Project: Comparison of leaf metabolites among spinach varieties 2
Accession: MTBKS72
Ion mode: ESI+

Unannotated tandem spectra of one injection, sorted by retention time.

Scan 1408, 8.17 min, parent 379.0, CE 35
310.1 ... 36%; 311.0 ... 100%

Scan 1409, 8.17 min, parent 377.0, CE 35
308.0 ... 29%; 309.0 ... 100%

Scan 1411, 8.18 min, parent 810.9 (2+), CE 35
308.4 ... 2%; 665.9 ... 8%; 666.6 ... 7%; 680.1 ... 49%; 680.9 ... 5%; 722.7 ... 13%; 727.7 ... 2%; 736.6 ... 100%; 737.5 ... 11%; 788.2 ... 18%; 789.0 ... 3%; 793.3 ... 6%; 794.0 ... 4%; 801.4 ... 3%; 802.1 ... 3%; 994.5 ... 4%; 995.5 ... 3%; 1065.6 ... 9%; 1066.6 ... 4%; 1164.5 ... 18%; 1165.5 ... 11%; 1221.6 ... 7%; 1222.6 ... 4%

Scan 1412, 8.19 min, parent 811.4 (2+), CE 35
665.7 ... 3%; 666.6 ... 12%; 680.2 ... 43%; 681.0 ... 17%; 722.8 ... 14%; 723.6 ... 8%; 728.3 ... 4%; 736.4 ... 16%; 737.0 ... 100%; 737.9 ... 5%; 788.4 ... 19%; 789.1 ... 9%; 793.6 ... 10%; 794.5 ... 2%; 801.9 ... 5%; 802.7 ... 3%; 994.5 ... 3%; 995.5 ... 3%; 1065.4 ... 4%; 1066.4 ... 7%; 1164.5 ... 6%; 1165.5 ... 18%; 1166.6 ... 5%; 1221.6 ... 4%; 1222.6 ... 6%

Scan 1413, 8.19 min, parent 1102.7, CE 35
339.3 ... 6%; 357.1 ... 3%; 372.4 ... 3%; 485.4 ... 26%; 486.3 ... 16%; 487.3 ... 5%; 504.4 ... 8%; 505.4 ... 4%; 514.3 ... 3%; 515.4 ... 5%; 536.4 ... 3%; 598.9 ... 3%; 607.4 ... 12%; 608.4 ... 6%; 617.5 ... 4%; 619.5 ... 3%; 647.3 ... 23%; 648.3 ... 23%; 665.3 ... 100%; 666.3 ... 80%; 745.9 ... 6%; 834.2 ... 4%; 835.3 ... 5%; 860.3 ... 5%; 891.3 ... 5%; 892.4 ... 11%; 893.4 ... 6%; 970.4 ... 4%; 971.4 ... 3%; 988.7 ... 3%; 989.5 ... 4%; 1043.6 ... 9%; 1044.6 ... 25%; 1074.4 ... 4%; 1083.6 ... 17%; 1084.7 ... 39%

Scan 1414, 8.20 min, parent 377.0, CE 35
308.1 ... 37%; 309.0 ... 100%

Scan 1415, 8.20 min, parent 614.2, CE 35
237.2 ... 4%; 240.3 ... 9%; 318.9 ... 6%; 334.2 ... 6%; 349.3 ... 10%; 356.0 ... 5%; 363.4 ... 9%; 367.1 ... 6%; 398.1 ... 29%; 399.3 ... 18%; 400.3 ... 26%; 401.5 ... 24%; 424.2 ... 8%; 448.3 ... 37%; 450.1 ... 6%; 451.2 ... 13%; 452.2 ... 31%; 453.5 ... 29%; 479.8 ... 41%; 485.2 ... 15%; 490.6 ... 13%; 527.2 ... 5%; 530.4 ... 5%; 531.9 ... 29%; 539.3 ... 17%; 547.1 ... 15%; 556.4 ... 23%; 566.7 ... 38%; 567.4 ... 8%; 581.6 ... 9%; 582.7 ... 14%; 591.4 ... 30%; 595.4 ... 21%; 596.3 ... 100%; 597.1 ... 32%; 600.6 ... 11%

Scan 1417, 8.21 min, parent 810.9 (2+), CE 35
308.1 ... 2%; 456.2 ... 2%; 538.1 ... 2%; 665.9 ... 7%; 666.5 ... 7%; 671.1 ... 2%; 679.8 ... 28%; 680.5 ... 26%; 722.4 ... 5%; 723.0 ... 7%; 727.8 ... 5%; 736.6 ... 100%; 737.5 ... 10%; 788.1 ... 22%; 789.2 ... 2%; 792.7 ... 2%; 793.6 ... 8%; 801.7 ... 4%; 994.4 ... 6%; 1065.5 ... 8%; 1066.5 ... 4%; 1164.5 ... 18%; 1165.6 ... 10%; 1166.6 ... 3%; 1221.6 ... 5%; 1222.6 ... 5%

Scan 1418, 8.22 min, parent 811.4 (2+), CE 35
308.2 ... 2%; 626.4 ... 2%; 657.6 ... 2%; 666.2 ... 12%; 666.9 ... 4%; 680.2 ... 49%; 681.1 ... 14%; 722.4 ... 6%; 723.1 ... 10%; 728.2 ... 7%; 736.7 ... 100%; 737.5 ... 28%; 780.2 ... 2%; 788.3 ... 16%; 789.1 ... 8%; 793.6 ... 8%; 794.5 ... 2%; 801.9 ... 9%; 994.3 ... 2%; 995.4 ... 3%; 1065.5 ... 7%; 1066.5 ... 8%; 1164.6 ... 13%; 1165.5 ... 14%; 1166.5 ... 4%; 1221.5 ... 4%; 1222.6 ... 6%; 1223.7 ... 3%

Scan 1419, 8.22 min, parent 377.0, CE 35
308.0 ... 31%; 309.0 ... 100%

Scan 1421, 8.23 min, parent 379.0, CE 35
310.0 ... 31%; 311.0 ... 100%

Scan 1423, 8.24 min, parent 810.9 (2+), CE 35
308.3 ... 3%; 456.4 ... 2%; 665.8 ... 8%; 666.5 ... 7%; 680.1 ... 43%; 681.0 ... 5%; 722.7 ... 12%; 727.6 ... 4%; 736.6 ... 100%; 737.5 ... 12%; 788.2 ... 16%; 793.3 ... 8%; 794.1 ... 3%; 801.7 ... 3%; 994.5 ... 4%; 1065.5 ... 8%; 1066.4 ... 4%; 1164.5 ... 15%; 1165.5 ... 9%; 1166.6 ... 2%; 1221.5 ... 5%; 1222.5 ... 3%

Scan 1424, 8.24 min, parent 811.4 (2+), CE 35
456.3 ... 3%; 538.2 ... 2%; 666.2 ... 11%; 667.1 ... 5%; 679.8 ... 16%; 680.5 ... 51%; 681.5 ... 2%; 722.8 ... 11%; 723.7 ... 4%; 727.9 ... 4%; 728.6 ... 4%; 736.5 ... 39%; 737.1 ... 100%; 738.0 ... 5%; 780.4 ... 2%; 788.4 ... 21%; 789.1 ... 6%; 793.6 ... 9%; 794.3 ... 3%; 802.1 ... 9%; 994.4 ... 2%; 995.5 ... 5%; 1065.5 ... 6%; 1066.4 ... 8%; 1164.5 ... 8%; 1165.6 ... 19%; 1166.6 ... 6%; 1221.6 ... 6%; 1222.6 ... 9%; 1223.8 ... 3%

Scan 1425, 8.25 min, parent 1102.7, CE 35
339.1 ... 5%; 392.2 ... 2%; 485.2 ... 12%; 486.3 ... 21%; 487.4 ... 5%; 504.3 ... 6%; 505.4 ... 4%; 514.2 ... 3%; 515.2 ... 4%; 536.3 ... 7%; 537.2 ... 2%; 599.5 ... 3%; 607.4 ... 6%; 608.4 ... 6%; 633.0 ... 5%; 647.2 ... 20%; 648.3 ... 22%; 665.3 ... 63%; 666.3 ... 100%; 729.9 ... 2%; 745.4 ... 3%; 746.1 ... 4%; 834.7 ... 3%; 860.4 ... 3%; 875.5 ... 2%; 891.5 ... 4%; 892.4 ... 10%; 893.4 ... 11%; 923.5 ... 2%; 971.4 ... 8%; 989.3 ... 7%; 1043.4 ... 3%; 1044.4 ... 27%; 1074.6 ... 3%; 1084.6 ... 40%

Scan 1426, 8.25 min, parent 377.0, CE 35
308.1 ... 41%; 309.0 ... 100%

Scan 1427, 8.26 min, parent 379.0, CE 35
310.0 ... 31%; 311.0 ... 100%

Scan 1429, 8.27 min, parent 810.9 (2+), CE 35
456.3 ... 2%; 666.0 ... 15%; 679.8 ... 30%; 680.4 ... 27%; 722.4 ... 10%; 723.1 ... 8%; 727.6 ... 4%; 736.6 ... 100%; 737.4 ... 11%; 787.9 ... 10%; 788.5 ... 11%; 793.4 ... 8%; 801.8 ... 4%; 994.4 ... 4%; 1065.4 ... 8%; 1066.5 ... 5%; 1164.5 ... 18%; 1165.5 ... 9%; 1221.6 ... 7%; 1222.6 ... 4%

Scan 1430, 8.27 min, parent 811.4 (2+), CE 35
308.2 ... 4%; 421.4 ... 2%; 439.2 ... 3%; 456.3 ... 3%; 538.2 ... 3%; 666.2 ... 20%; 667.0 ... 3%; 680.1 ... 77%; 681.1 ... 15%; 722.7 ... 19%; 723.5 ... 5%; 728.0 ... 11%; 736.4 ... 84%; 737.1 ... 100%; 788.1 ... 28%; 789.0 ... 6%; 792.8 ... 5%; 793.7 ... 12%; 801.8 ... 10%; 994.4 ... 5%; 995.5 ... 4%; 1065.4 ... 10%; 1066.4 ... 7%; 1164.5 ... 26%; 1165.6 ... 18%; 1166.6 ... 5%; 1221.6 ... 9%; 1222.6 ... 8%; 1223.6 ... 2%

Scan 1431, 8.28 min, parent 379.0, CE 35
310.0 ... 30%; 311.0 ... 100%

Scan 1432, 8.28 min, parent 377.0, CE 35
308.0 ... 32%; 309.0 ... 100%

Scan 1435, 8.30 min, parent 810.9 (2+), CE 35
308.2 ... 2%; 456.3 ... 2%; 666.1 ... 10%; 666.9 ... 2%; 680.1 ... 48%; 681.2 ... 3%; 722.6 ... 13%; 727.7 ... 3%; 736.6 ... 100%; 737.5 ... 7%; 788.2 ... 18%; 793.2 ... 8%; 794.2 ... 2%; 802.0 ... 2%; 994.5 ... 4%; 1065.4 ... 9%; 1066.6 ... 4%; 1164.6 ... 15%; 1165.6 ... 10%; 1166.6 ... 2%; 1221.6 ... 6%; 1222.5 ... 4%

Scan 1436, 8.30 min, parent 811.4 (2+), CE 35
456.4 ... 2%; 665.8 ... 3%; 666.6 ... 10%; 671.7 ... 2%; 680.2 ... 44%; 681.0 ... 15%; 722.9 ... 11%; 723.6 ... 4%; 728.0 ... 7%; 736.8 ... 100%; 737.6 ... 25%; 788.3 ... 15%; 789.0 ... 7%; 793.7 ... 7%; 794.6 ... 2%; 801.9 ... 3%; 802.6 ... 4%; 994.5 ... 3%; 995.5 ... 4%; 1065.5 ... 4%; 1066.6 ... 6%; 1164.6 ... 9%; 1165.6 ... 15%; 1166.6 ... 5%; 1221.6 ... 5%; 1222.6 ... 6%; 1223.6 ... 2%

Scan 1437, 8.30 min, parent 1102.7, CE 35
339.3 ... 10%; 340.3 ... 3%; 357.3 ... 3%; 372.3 ... 4%; 391.2 ... 4%; 485.3 ... 24%; 486.4 ... 16%; 487.3 ... 5%; 504.3 ... 4%; 514.4 ... 6%; 599.4 ... 5%; 607.2 ... 10%; 608.3 ... 7%; 619.3 ... 3%; 632.4 ... 3%; 647.2 ... 30%; 648.3 ... 26%; 665.3 ... 100%; 666.4 ... 96%; 712.5 ... 3%; 745.3 ... 4%; 746.2 ... 6%; 834.2 ... 4%; 876.3 ... 4%; 891.6 ... 7%; 892.5 ... 5%; 893.4 ... 6%; 971.1 ... 6%; 971.7 ... 4%; 988.5 ... 6%; 989.5 ... 5%; 1043.8 ... 15%; 1044.6 ... 16%; 1074.6 ... 5%; 1083.5 ... 10%; 1084.6 ... 44%

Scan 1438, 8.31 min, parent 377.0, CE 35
308.0 ... 28%; 309.0 ... 100%

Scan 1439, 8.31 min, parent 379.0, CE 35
310.1 ... 29%; 311.0 ... 100%

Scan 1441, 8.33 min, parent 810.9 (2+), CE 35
308.2 ... 4%; 439.3 ... 3%; 456.3 ... 4%; 538.1 ... 5%; 666.1 ... 19%; 667.1 ... 2%; 671.4 ... 5%; 680.1 ... 78%; 680.9 ... 7%; 681.6 ... 2%; 722.7 ... 19%; 727.8 ... 7%; 728.7 ... 3%; 736.3 ... 100%; 737.0 ... 80%; 780.3 ... 3%; 788.2 ... 32%; 789.0 ... 4%; 792.9 ... 6%; 793.5 ... 10%; 801.8 ... 7%; 994.3 ... 9%; 995.5 ... 4%; 1065.4 ... 15%; 1066.5 ... 5%; 1136.8 ... 3%; 1164.6 ... 29%; 1165.6 ... 15%; 1166.6 ... 4%; 1221.6 ... 12%; 1222.6 ... 8%; 1223.6 ... 2%; 1358.6 ... 3%

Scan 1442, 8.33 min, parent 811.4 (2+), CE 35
439.3 ... 3%; 456.2 ... 2%; 538.1 ... 2%; 666.2 ... 13%; 667.1 ... 6%; 680.1 ... 41%; 681.0 ... 13%; 722.8 ... 17%; 723.6 ... 5%; 728.2 ... 4%; 736.4 ... 35%; 737.1 ... 100%; 788.4 ... 22%; 793.4 ... 6%; 794.1 ... 6%; 802.0 ... 9%; 995.5 ... 2%; 1065.5 ... 5%; 1066.7 ... 5%; 1067.4 ... 3%; 1164.6 ... 9%; 1165.6 ... 15%; 1166.5 ... 4%; 1221.6 ... 6%; 1222.6 ... 7%; 1223.6 ... 2%

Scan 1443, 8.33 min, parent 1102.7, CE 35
339.2 ... 9%; 340.3 ... 2%; 357.1 ... 2%; 372.5 ... 2%; 391.2 ... 5%; 485.3 ... 23%; 486.3 ... 18%; 487.2 ... 12%; 504.3 ... 4%; 505.4 ... 2%; 514.1 ... 3%; 536.3 ... 2%; 599.5 ... 3%; 607.2 ... 11%; 608.3 ... 8%; 633.4 ... 5%; 647.3 ... 20%; 648.3 ... 26%; 665.3 ... 89%; 666.3 ... 100%; 730.4 ... 2%; 745.2 ... 5%; 746.2 ... 5%; 835.4 ... 3%; 858.5 ... 3%; 891.2 ... 4%; 892.5 ... 14%; 893.6 ... 7%; 971.5 ... 9%; 988.5 ... 3%; 989.4 ... 4%; 1043.5 ... 10%; 1044.4 ... 24%; 1074.5 ... 3%; 1083.6 ... 13%; 1084.7 ... 46%

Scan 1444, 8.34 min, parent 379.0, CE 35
310.0 ... 28%; 311.0 ... 100%

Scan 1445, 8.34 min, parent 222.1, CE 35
113.1 ... 8%; 169.1 ... 8%; 186.9 ... 100%; 204.0 ... 9%; 204.9 ... 16%

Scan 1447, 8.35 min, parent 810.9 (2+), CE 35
308.2 ... 4%; 439.2 ... 4%; 456.3 ... 3%; 538.3 ... 4%; 555.3 ... 4%; 609.4 ... 3%; 666.0 ... 25%; 667.0 ... 2%; 671.2 ... 2%; 680.2 ... 99%; 722.7 ... 23%; 723.6 ... 2%; 727.3 ... 4%; 727.9 ... 6%; 736.3 ... 100%; 737.1 ... 89%; 764.3 ... 3%; 780.1 ... 2%; 788.1 ... 30%; 789.0 ... 7%; 793.2 ... 11%; 794.1 ... 3%; 801.8 ... 12%; 994.5 ... 8%; 995.6 ... 4%; 1065.5 ... 13%; 1066.5 ... 8%; 1067.6 ... 2%; 1164.5 ... 28%; 1165.5 ... 16%; 1166.6 ... 4%; 1221.6 ... 15%; 1222.7 ... 9%

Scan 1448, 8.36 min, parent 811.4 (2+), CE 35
666.2 ... 8%; 680.2 ... 31%; 681.1 ... 13%; 722.7 ... 9%; 723.4 ... 3%; 727.8 ... 4%; 728.5 ... 2%; 737.0 ... 100%; 737.9 ... 3%; 788.5 ... 15%; 789.3 ... 2%; 793.7 ... 7%; 801.9 ... 2%; 802.6 ... 3%; 995.4 ... 3%; 1065.6 ... 3%; 1066.5 ... 4%; 1164.5 ... 8%; 1165.5 ... 14%; 1166.5 ... 4%; 1221.6 ... 3%; 1222.7 ... 5%

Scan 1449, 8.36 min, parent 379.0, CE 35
310.0 ... 29%; 311.0 ... 100%

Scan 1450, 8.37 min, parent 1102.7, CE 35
339.2 ... 8%; 340.2 ... 2%; 357.3 ... 2%; 372.2 ... 3%; 391.2 ... 2%; 485.4 ... 28%; 486.3 ... 23%; 487.3 ... 5%; 504.4 ... 3%; 514.3 ... 5%; 536.1 ... 3%; 599.4 ... 4%; 607.3 ... 8%; 608.4 ... 9%; 638.6 ... 3%; 647.2 ... 24%; 648.3 ... 22%; 665.3 ... 100%; 666.3 ... 92%; 745.4 ... 3%; 746.4 ... 4%; 778.4 ... 3%; 875.3 ... 4%; 876.6 ... 3%; 892.4 ... 8%; 893.4 ... 7%; 970.5 ... 4%; 971.5 ... 3%; 989.5 ... 5%; 1042.8 ... 2%; 1043.6 ... 4%; 1044.6 ... 27%; 1074.0 ... 2%; 1074.7 ... 3%; 1083.8 ... 10%; 1084.7 ... 35%

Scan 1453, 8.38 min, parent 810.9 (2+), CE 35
308.3 ... 3%; 421.2 ... 3%; 439.3 ... 3%; 456.3 ... 2%; 538.3 ... 7%; 657.4 ... 2%; 665.9 ... 10%; 666.5 ... 10%; 680.1 ... 97%; 681.0 ... 8%; 683.2 ... 2%; 722.6 ... 24%; 723.5 ... 4%; 727.7 ... 7%; 728.4 ... 2%; 736.3 ... 100%; 737.0 ... 80%; 787.9 ... 18%; 788.5 ... 23%; 793.4 ... 16%; 794.5 ... 4%; 801.3 ... 3%; 801.9 ... 6%; 994.4 ... 6%; 995.3 ... 3%; 1065.5 ... 11%; 1066.5 ... 8%; 1067.3 ... 2%; 1136.4 ... 4%; 1164.6 ... 31%; 1165.6 ... 16%; 1166.6 ... 5%; 1221.5 ... 10%; 1222.5 ... 11%; 1223.6 ... 2%; 1358.7 ... 3%

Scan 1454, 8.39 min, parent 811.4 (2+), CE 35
629.3 ... 2%; 666.2 ... 10%; 666.9 ... 2%; 671.4 ... 3%; 680.3 ... 40%; 681.1 ... 9%; 723.0 ... 15%; 727.8 ... 2%; 728.5 ... 3%; 737.0 ... 100%; 737.9 ... 4%; 788.5 ... 17%; 793.7 ... 6%; 794.4 ... 2%; 802.1 ... 4%; 1065.6 ... 4%; 1066.5 ... 5%; 1164.6 ... 5%; 1165.5 ... 15%; 1166.5 ... 4%; 1221.7 ... 3%; 1222.7 ... 5%

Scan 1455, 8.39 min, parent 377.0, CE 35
308.1 ... 42%; 309.0 ... 100%

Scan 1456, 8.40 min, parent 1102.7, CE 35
339.3 ... 10%; 340.3 ... 4%; 357.2 ... 3%; 373.2 ... 2%; 391.4 ... 3%; 439.4 ... 2%; 485.3 ... 16%; 486.3 ... 18%; 487.3 ... 7%; 504.2 ... 4%; 505.1 ... 2%; 514.4 ... 3%; 598.1 ... 4%; 599.3 ... 5%; 607.4 ... 12%; 608.4 ... 9%; 632.5 ... 6%; 647.3 ... 27%; 648.3 ... 30%; 665.3 ... 92%; 666.3 ... 100%; 745.3 ... 3%; 746.5 ... 4%; 834.6 ... 3%; 835.3 ... 6%; 891.3 ... 4%; 892.4 ... 13%; 893.4 ... 8%; 970.2 ... 4%; 971.4 ... 3%; 989.3 ... 8%; 1043.4 ... 5%; 1044.5 ... 24%; 1074.3 ... 5%; 1083.5 ... 11%; 1084.5 ... 42%

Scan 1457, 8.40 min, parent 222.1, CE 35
113.1 ... 8%; 169.0 ... 9%; 186.9 ... 100%; 203.9 ... 10%; 204.7 ... 17%

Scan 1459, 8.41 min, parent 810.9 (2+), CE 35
308.3 ... 3%; 666.0 ... 11%; 667.0 ... 2%; 671.4 ... 2%; 679.8 ... 26%; 680.5 ... 21%; 722.4 ... 7%; 723.1 ... 4%; 727.7 ... 5%; 736.6 ... 100%; 737.5 ... 10%; 780.2 ... 2%; 788.2 ... 13%; 789.0 ... 2%; 793.3 ... 6%; 794.0 ... 3%; 802.0 ... 3%; 994.5 ... 3%; 1065.5 ... 7%; 1066.5 ... 4%; 1164.6 ... 16%; 1165.5 ... 10%; 1166.6 ... 2%; 1221.6 ... 7%; 1222.7 ... 4%
